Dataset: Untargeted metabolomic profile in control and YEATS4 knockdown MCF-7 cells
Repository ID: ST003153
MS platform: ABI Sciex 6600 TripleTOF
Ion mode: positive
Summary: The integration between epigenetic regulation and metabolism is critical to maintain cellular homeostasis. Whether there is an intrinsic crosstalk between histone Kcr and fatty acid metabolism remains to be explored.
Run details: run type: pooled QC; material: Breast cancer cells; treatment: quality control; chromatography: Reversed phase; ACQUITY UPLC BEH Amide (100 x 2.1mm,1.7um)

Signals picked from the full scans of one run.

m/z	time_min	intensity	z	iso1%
747.550	0.66	1.5e4	1	51
769.528	0.66	1.4e4	1	40
283.236	0.66	9.2e3	-	-
634.477	0.66	8.0e3	-	-
739.557	0.66	6.9e3	1	49
729.536	0.66	6.0e3	1	53
737.541	0.66	5.3e3	-	-
721.533	0.66	4.4e3	-	-
736.540	0.66	4.3e3	-	-
309.254	0.66	3.2e3	-	-
727.520	0.66	1.9e3	-	-
709.509	0.66	1.8e3	-	-
485.377	0.67	1.4e4	-	-
243.191	0.67	1.3e4	-	-
711.524	0.67	8.5e3	-	-
685.508	0.67	2.1e3	-	-
419.332	0.67	1.7e3	-	-
175.091	0.68	1.2e4	1	13
353.062	0.68	7.5e3	-	-
354.292	0.68	6.4e3	-	-
107.052	0.68	6.3e3	-	-
172.139	0.69	1.6e4	-	-
123.059	0.69	9.5e3	-	-
308.305	0.69	5.8e3	-	-
132.048	0.69	5.2e3	-	-
678.507	0.69	4.1e3	-	-
157.081	0.69	3.7e3	-	-
167.039	0.69	3.7e3	-	-
156.143	0.69	3.7e3	-	-
158.065	0.69	3.4e3	-	-
643.433	0.69	3.2e3	-	-
811.591	0.69	2.9e3	-	-
163.153	0.69	2.7e3	-	-
391.299	0.69	2.6e3	-	-
250.995	0.69	2.6e3	-	-
808.581	0.69	2.6e3	-	-
282.291	0.69	2.5e3	-	-
809.581	0.69	2.5e3	-	-
327.020	0.69	2.0e3	-	-
664.486	0.69	1.8e3	-	-
147.084	0.69	1.6e3	-	-
298.284	0.71	6.2e3	-	-
433.347	0.71	4.8e3	-	-
695.532	0.71	4.6e3	-	-
86.098	0.71	3.5e3	-	-
215.131	0.71	2.4e3	-	-
117.094	0.71	2.1e3	-	-
280.275	0.71	1.9e3	-	-
169.140	0.71	1.7e3	-	-
881.557	0.71	1.7e3	-	-
621.513	0.72	9.0e3	1	42
180.107	0.72	5.2e3	-	-
88.078	0.72	4.7e3	-	-
647.531	0.72	3.5e3	-	-
516.392	0.72	3.4e3	-	-
174.084	0.72	2.8e3	-	-
637.544	0.72	1.6e3	-	-
679.595	0.72	1.6e3	-	-
591.558	0.73	1.5e4	-	-
797.565	0.73	1.1e4	1	46
775.583	0.73	5.7e3	1	48
571.492	0.73	4.8e3	-	-
310.213	0.73	4.7e3	-	-
100.078	0.73	4.5e3	-	-
595.497	0.73	3.4e3	1	48
475.300	0.73	2.6e3	-	-
441.323	0.73	2.4e3	-	-
458.351	0.73	2.0e3	-	-
611.525	0.73	1.9e3	-	-
493.313	0.73	1.6e3	-	-
749.566	0.74	1.5e4	1	50
769.533	0.74	1.0e4	-	-
747.550	0.74	1.0e4	1	57
561.509	0.74	9.0e3	1	42
743.513	0.74	7.4e3	-	-
721.528	0.74	6.8e3	1	55
719.514	0.74	4.0e3	-	-
752.572	0.74	3.7e3	-	-
778.593	0.74	3.0e3	-	-
734.563	0.74	2.5e3	1	58
280.173	0.74	2.4e3	-	-
713.539	0.74	2.3e3	-	-
733.550	0.74	1.7e3	-	-
208.176	0.75	1.1e4	-	-
81.046	0.75	5.5e3	-	-
237.204	0.75	4.6e3	-	-
98.987	0.75	1.6e3	-	-
856.617	0.77	7.3e3	-	-
134.084	0.77	4.9e3	-	-
116.074	0.77	3.5e3	-	-
84.046	0.77	2.9e3	-	-
276.291	0.78	1.5e4	-	-
828.585	0.78	4.5e3	1	75
849.653	0.78	3.3e3	-	-
840.675	0.78	2.2e3	-	-
814.664	0.79	1.5e4	1	35
798.633	0.79	1.4e4	1	39
691.535	0.79	1.2e4	-	-
700.516	0.79	1.1e4	1	56
800.651	0.79	1.0e4	1	55
290.280	0.79	9.9e3	1	21
831.600	0.79	6.6e3	-	-
802.567	0.79	5.4e3	-	-
299.161	0.79	3.4e3	-	-
724.519	0.79	2.0e3	-	-
689.523	0.80	1.1e4	-	-
712.518	0.80	7.8e3	1	41
184.079	0.80	7.7e3	-	-
681.543	0.80	7.0e3	1	29
650.499	0.80	5.8e3	-	-
728.320	0.80	5.6e3	1	59
702.381	0.80	5.4e3	1	51
710.505	0.80	4.0e3	1	50
725.522	0.80	2.0e3	-	-
736.599	0.81	1.6e4	-	-
714.535	0.81	1.5e4	1	52
96.046	0.81	5.3e3	-	-
665.521	0.81	2.6e3	-	-
677.520	0.82	1.2e4	-	-
756.258	0.82	8.7e3	1	57
78.035	0.82	8.5e3	-	-
730.333	0.82	8.5e3	-	-
862.662	0.82	7.2e3	-	-
796.558	0.82	4.6e3	-	-
701.524	0.82	3.8e3	-	-
122.685	0.82	3.3e3	-	-
105.047	0.82	3.3e3	-	-
829.605	0.82	2.6e3	-	-
576.527	0.83	4.1e3	1	39
722.589	0.84	1.5e4	1	32
604.560	0.84	1.6e3	-	-
218.219	0.85	9.5e3	1	14
262.247	0.86	5.2e3	-	-
538.188	0.86	2.7e3	-	-
801.572	0.87	2.2e3	-	-
306.277	0.87	1.7e3	1	29
217.114	0.88	4.0e3	-	-
393.299	0.88	2.6e3	1	41
842.608	0.88	1.9e3	1	78
791.570	0.88	1.9e3	-	-
757.272	0.88	1.7e3	-	-
815.623	0.88	1.7e3	-	-
803.588	0.89	3.7e3	1	68
79.023	0.89	3.1e3	-	-
133.089	0.89	2.3e3	-	-
393.303	0.89	2.1e3	-	-
684.230	0.91	2.8e3	-	-
612.203	0.91	2.6e3	-	-
339.302	0.91	2.1e3	1	28
256.184	0.91	2.0e3	-	-
536.186	0.92	6.7e3	1	57
819.580	0.92	2.2e3	-	-
611.209	0.93	3.2e3	-	-
371.326	0.93	1.9e3	-	-
130.069	0.94	6.6e3	-	-
283.186	0.95	1.4e4	-	-
300.213	0.95	7.6e3	1	17
151.101	0.97	2.9e3	-	-
770.540	0.97	2.5e3	-	-
663.480	0.97	2.2e3	-	-
158.159	0.97	1.9e3	-	-
258.170	0.97	1.8e3	-	-
737.606	0.97	1.7e3	-	-
206.146	1.01	3.5e3	-	-
227.183	1.01	2.6e3	-	-
662.498	1.01	2.6e3	-	-
122.100	1.03	2.0e3	-	-
344.240	1.06	1.0e4	1	24
327.213	1.06	4.7e3	1	25
102.057	1.06	2.4e3	-	-
96.047	1.06	2.6e3	-	-
715.546	1.06	2.5e3	-	-
731.325	1.06	1.9e3	-	-
195.129	1.07	7.4e3	-	-
288.299	1.07	3.4e3	-	-
122.689	1.07	2.8e3	-	-
304.297	1.07	1.9e3	1	30
125.064	1.07	1.8e3	-	-
211.106	1.09	1.8e3	-	-
120.068	1.13	3.0e3	-	-
710.581	1.14	1.6e3	-	-
388.269	1.15	1.0e4	1	25
836.650	1.15	2.6e3	-	-
150.031	1.15	1.9e3	-	-
371.330	1.16	3.0e3	-	-
791.582	1.16	1.7e3	-	-
789.642	1.16	1.6e3	-	-
280.174	1.17	2.2e3	-	-
391.297	1.17	1.6e3	-	-
355.077	1.18	3.9e3	-	-
702.380	1.18	3.5e3	-	-
70.067	1.19	1.3e4	-	-
318.311	1.19	3.3e3	1	16
611.210	1.19	3.0e3	-	-
261.140	1.19	1.9e3	-	-
776.614	1.20	3.2e3	-	-
246.251	1.20	2.6e3	-	-
695.556	1.20	2.6e3	-	-
309.150	1.20	2.4e3	-	-
547.497	1.21	3.9e3	1	42
290.281	1.21	2.5e3	-	-
327.021	1.21	2.1e3	1	31
770.539	1.21	1.9e3	-	-
832.622	1.22	2.1e3	-	-
265.011	1.22	1.9e3	-	-
807.611	1.24	1.9e3	-	-
610.208	1.25	5.6e3	-	-
749.584	1.25	1.8e3	-	-
251.194	1.25	1.7e3	-	-
356.080	1.25	1.6e3	-	-
432.296	1.26	8.5e3	1	19
300.104	1.27	8.6e3	1	18
702.390	1.27	1.8e3	-	-
165.082	1.31	2.5e3	-	-
702.382	1.31	2.2e3	-	-
749.615	1.31	2.0e3	-	-
284.189	1.31	1.9e3	-	-
314.103	1.32	2.3e3	-	-
577.544	1.33	6.9e3	1	49
662.502	1.33	6.7e3	-	-
612.207	1.33	2.2e3	1	48
391.297	1.33	1.8e3	-	-
302.317	1.34	7.7e3	-	-
163.128	1.34	6.1e3	1	19
547.492	1.34	3.7e3	1	39
218.219	1.34	3.2e3	1	18
119.038	1.34	1.9e3	-	-
604.563	1.34	1.9e3	-	-
419.332	1.34	1.6e3	1	40
577.540	1.35	7.5e3	1	45
107.052	1.35	3.6e3	-	-
549.510	1.36	4.5e3	1	34
663.505	1.37	2.6e3	-	-
303.320	1.37	1.9e3	-	-
144.085	1.37	1.7e3	-	-
476.325	1.38	5.4e3	1	31
300.107	1.40	4.3e3	-	-
296.146	1.40	2.4e3	-	-
329.018	1.40	2.1e3	-	-
272.304	1.41	1.8e3	-	-
211.115	1.42	3.2e3	-	-
88.078	1.42	2.7e3	-	-
521.477	1.42	2.0e3	-	-
681.544	1.43	8.1e3	1	19
114.094	1.43	2.1e3	-	-
311.270	1.43	1.8e3	-	-
391.299	1.43	1.6e3	-	-
265.013	1.44	1.8e3	-	-
345.243	1.46	1.6e3	-	-
102.057	1.47	1.9e3	-	-
309.149	1.48	2.6e3	-	-
701.521	1.49	3.8e3	-	-
147.081	1.49	3.4e3	-	-
549.508	1.49	2.7e3	-	-
237.205	1.49	1.9e3	-	-
665.520	1.50	2.2e3	1	33
146.064	1.51	2.9e3	-	-
280.172	1.51	2.7e3	-	-
752.557	1.51	2.4e3	-	-
107.063	1.52	9.6e3	-	-
700.517	1.52	8.6e3	-	-
244.273	1.52	8.1e3	1	15
520.352	1.52	3.8e3	1	35
685.232	1.52	1.9e3	-	-
664.518	1.53	5.5e3	-	-
100.078	1.54	3.3e3	-	-
290.282	1.54	1.7e3	-	-
181.059	1.55	2.4e3	-	-
258.169	1.55	2.0e3	-	-
135.059	1.56	8.5e3	-	-
651.505	1.59	3.4e3	1	30
778.625	1.59	1.7e3	-	-
282.289	1.61	7.1e3	1	18
300.300	1.61	4.9e3	-	-
251.105	1.61	4.4e3	-	-
206.096	1.61	1.8e3	-	-
161.097	1.62	7.2e3	-	-
650.501	1.63	8.9e3	-	-
74.062	1.64	1.5e4	1	5
144.070	1.64	1.4e4	-	-
84.046	1.64	5.9e3	-	-
274.284	1.64	2.5e3	-	-
61.041	1.67	3.9e3	-	-
127.054	1.67	1.8e3	-	-
433.303	1.67	1.7e3	1	22
163.047	1.67	1.6e3	-	-
202.187	1.68	3.5e3	-	-
94.067	1.68	1.9e3	-	-
83.012	1.69	2.7e3	-	-
137.069	1.70	3.3e3	-	-
290.279	1.73	3.4e3	-	-
282.130	1.73	1.9e3	-	-
246.161	1.74	9.8e3	1	16
254.220	1.75	2.0e3	-	-
310.213	1.76	4.2e3	1	17
340.272	1.76	2.3e3	1	25
778.621	1.76	2.2e3	-	-
205.093	1.77	1.1e4	-	-
167.087	1.77	9.4e3	-	-
279.169	1.77	7.9e3	-	-
267.155	1.77	7.6e3	-	-
108.058	1.77	6.5e3	-	-
122.063	1.77	5.2e3	-	-
170.077	1.77	3.2e3	-	-
359.250	1.77	2.4e3	-	-
314.353	1.77	1.9e3	1	23
329.017	1.77	1.8e3	-	-
69.046	1.77	1.7e3	-	-
107.052	1.78	3.7e3	-	-
368.441	1.78	2.2e3	1	26
252.118	1.78	2.1e3	-	-
131.072	1.78	1.8e3	-	-
253.118	1.78	1.6e3	-	-
111.058	1.79	1.4e4	-	-
776.613	1.79	1.1e4	1	51
145.080	1.80	5.7e3	-	-
157.080	1.80	4.1e3	-	-
285.109	1.80	3.5e3	-	-
221.100	1.80	2.7e3	-	-
265.012	1.80	2.1e3	-	-
152.075	1.80	1.8e3	-	-
327.021	1.80	1.8e3	-	-
147.060	1.80	1.8e3	-	-
802.629	1.80	1.7e3	-	-
796.561	1.80	1.6e3	-	-
130.069	1.82	1.5e4	-	-
218.100	1.82	1.1e4	-	-
132.048	1.82	3.8e3	1	11
116.074	1.82	2.6e3	-	-
223.104	1.82	1.6e3	-	-
286.322	1.84	3.5e3	1	21
452.238	1.84	2.3e3	1	33
304.312	1.84	2.1e3	-	-
298.358	1.85	6.0e3	1	22
312.373	1.85	3.7e3	-	-
219.103	1.85	1.9e3	-	-
378.202	1.85	1.9e3	1	31
81.046	1.86	4.6e3	-	-
158.064	1.86	4.0e3	-	-
520.353	1.86	3.8e3	1	29
748.582	1.88	1.1e4	1	44
284.342	1.88	3.7e3	1	21
83.062	1.89	2.7e3	-	-
538.185	1.89	2.1e3	-	-
208.177	1.90	1.1e4	1	20
750.595	1.90	8.4e3	1	43
180.181	1.90	2.9e3	-	-
198.192	1.90	2.9e3	1	16
266.182	1.91	7.9e3	-	-
256.309	1.91	7.9e3	1	23
112.053	1.92	2.9e3	-	-
771.549	1.92	1.7e3	-	-
318.312	1.96	1.0e4	1	22
113.049	1.96	2.0e3	-	-
284.306	1.96	1.6e3	-	-
564.381	1.97	2.8e3	1	38
650.464	1.97	2.6e3	1	39
722.564	1.99	6.4e3	1	51
537.187	1.99	2.9e3	-	-
173.076	1.99	2.7e3	-	-
648.449	1.99	2.2e3	1	42
910.667	2.01	2.8e3	1	47
908.657	2.01	2.7e3	1	60
914.702	2.01	2.0e3	1	52
884.652	2.02	1.0e4	1	56
886.666	2.02	5.7e3	1	49
912.687	2.02	4.0e3	1	66
132.085	2.02	3.0e3	-	-
263.094	2.03	7.8e3	-	-
302.316	2.03	4.9e3	1	21
328.224	2.03	3.7e3	-	-
882.638	2.03	2.9e3	1	73
139.101	2.03	1.7e3	-	-
686.229	2.03	1.7e3	-	-
888.683	2.04	4.1e3	1	58
858.636	2.04	3.8e3	1	56
171.155	2.04	3.4e3	-	-
854.605	2.04	3.3e3	1	51
137.049	2.04	3.2e3	-	-
860.653	2.05	1.2e4	1	66
890.700	2.05	7.4e3	1	49
856.619	2.05	3.6e3	1	60
608.411	2.05	2.0e3	1	35
830.601	2.06	1.2e4	1	51
822.635	2.06	7.3e3	1	59
828.590	2.06	4.2e3	1	67
818.605	2.06	3.4e3	1	67
850.664	2.06	2.6e3	1	50
846.575	2.06	2.2e3	-	-
844.616	2.06	1.7e3	-	-
264.096	2.06	1.7e3	-	-
796.617	2.07	1.3e4	1	50
820.618	2.07	7.2e3	1	50
848.650	2.07	3.9e3	1	61
842.606	2.07	3.6e3	1	51
843.601	2.07	1.8e3	-	-
794.603	2.08	1.5e4	1	52
803.584	2.08	2.8e3	-	-
510.473	2.08	2.8e3	1	50
798.634	2.10	7.0e3	1	55
